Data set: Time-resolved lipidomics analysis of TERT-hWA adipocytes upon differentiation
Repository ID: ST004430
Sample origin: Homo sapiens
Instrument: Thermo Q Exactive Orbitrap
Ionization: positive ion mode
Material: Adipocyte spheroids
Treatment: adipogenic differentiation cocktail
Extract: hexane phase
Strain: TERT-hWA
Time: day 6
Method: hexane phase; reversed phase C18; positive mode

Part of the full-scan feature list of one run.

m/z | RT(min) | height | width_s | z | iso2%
258.2433 | 0.28 | 1.2e4 | 21 | - | -
334.1866 | 0.28 | 1.1e4 | 32 | - | -
305.9125 | 0.32 | 1.1e4 | 16 | - | -
332.9160 | 0.32 | 1.1e4 | 24 | - | -
379.3616 | 0.36 | 1.7e4 | 21 | - | -
688.7644 | 0.41 | 1.3e4 | 24 | - | -
346.0099 | 0.41 | 1.1e4 | 19 | - | -
304.3002 | 0.45 | 1.0e4 | 16 | - | -
770.7839 | 0.50 | 1.2e4 | 27 | - | -
270.2067 | 0.50 | 1.1e4 | 29 | - | -
278.9013 | 0.50 | 1.0e4 | 27 | - | -
553.8554 | 0.54 | 1.2e4 | 21 | - | -
306.2642 | 0.59 | 1.0e4 | 16 | - | -
638.8161 | 0.59 | 9.8e3 | 16 | - | -
253.1913 | 0.76 | 2.4e5 | 8 | - | -
624.8478 | 0.76 | 1.9e5 | 13 | - | -
410.8567 | 0.76 | 1.7e5 | 11 | - | -
457.2778 | 0.76 | 1.4e5 | 8 | - | -
546.8320 | 0.76 | 1.4e5 | 13 | - | -
478.8446 | 0.76 | 1.3e5 | 13 | - | -
342.8691 | 0.76 | 1.2e5 | 13 | - | -
412.8538 | 0.76 | 9.3e4 | 13 | - | -
480.8414 | 0.76 | 8.3e4 | 13 | - | -
265.1430 | 0.76 | 7.7e4 | 38 | - | -
344.8660 | 0.76 | 7.7e4 | 16 | - | -
566.8896 | 0.81 | 2.4e5 | 16 | - | -
488.8731 | 0.81 | 2.4e5 | 13 | - | -
556.8608 | 0.81 | 2.1e5 | 13 | - | -
634.8769 | 0.81 | 1.7e5 | 16 | - | -
268.1914 | 0.81 | 1.6e5 | 11 | - | -
702.8642 | 0.81 | 1.5e5 | 13 | - | -
692.8354 | 0.81 | 1.2e5 | 13 | - | -
312.1824 | 0.81 | 1.0e5 | 14 | - | -
760.8231 | 0.81 | 9.0e4 | 13 | - | -
272.9450 | 0.81 | 8.6e4 | 19 | - | -
490.8701 | 0.81 | 8.4e4 | 11 | - | -
770.8512 | 0.81 | 8.2e4 | 13 | - | -
558.8582 | 0.81 | 4.8e4 | 16 | - | -
400.2547 | 0.85 | 2.5e5 | 11 | - | -
296.2072 | 0.85 | 2.2e5 | 13 | - | -
